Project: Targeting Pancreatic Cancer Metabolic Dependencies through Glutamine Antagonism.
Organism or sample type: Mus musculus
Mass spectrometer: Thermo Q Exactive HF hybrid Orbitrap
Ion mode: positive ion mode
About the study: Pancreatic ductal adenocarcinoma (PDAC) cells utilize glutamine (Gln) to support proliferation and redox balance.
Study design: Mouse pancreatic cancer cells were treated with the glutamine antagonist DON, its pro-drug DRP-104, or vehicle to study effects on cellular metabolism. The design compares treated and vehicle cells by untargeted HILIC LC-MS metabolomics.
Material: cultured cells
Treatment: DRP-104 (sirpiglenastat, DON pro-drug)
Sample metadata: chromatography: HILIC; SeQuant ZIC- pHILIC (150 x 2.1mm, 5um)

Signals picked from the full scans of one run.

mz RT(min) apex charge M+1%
943.681 24.77 6.5e4 - -
123.055 24.77 6.4e4 - -
659.274 24.77 6.3e4 - -
234.787 24.77 6.1e4 - -
870.262 24.77 5.9e4 - -
121.924 24.77 5.6e4 - -
712.257 24.77 5.5e4 - -
274.745 24.77 5.5e4 - -
862.810 24.77 5.4e4 - -
739.310 24.77 5.3e4 - -
235.049 24.77 5.0e4 - -
275.076 24.77 4.8e4 - -
78.026 24.77 4.6e4 - -
202.180 24.77 4.5e4 - -
77.953 24.77 3.5e4 - -
78.011 24.81 2.5e5 - -
128.607 24.81 2.3e5 - -
128.926 24.81 2.2e5 - -
612.836 24.81 2.0e5 - -
425.867 24.81 1.8e5 - -
645.809 24.81 1.8e5 - -
780.800 24.81 1.7e5 - -
274.994 24.81 1.7e5 - -
771.784 24.81 1.6e5 - -
778.828 24.81 1.5e5 - -
77.988 24.81 1.4e5 - -
274.829 24.81 1.2e5 - -
358.917 24.81 1.1e5 - -
214.028 24.81 9.7e4 - -
655.830 24.81 8.1e4 1 48
666.822 24.81 7.8e4 - -
510.849 24.81 7.4e4 - -
77.976 24.81 7.3e4 - -
923.682 24.81 7.2e4 - -
888.737 24.81 6.8e4 1 69
520.338 24.81 6.3e4 - -
121.825 24.81 6.2e4 - -
235.772 24.81 5.8e4 - -
130.159 24.81 5.7e4 - -
93.725 24.81 5.6e4 - -
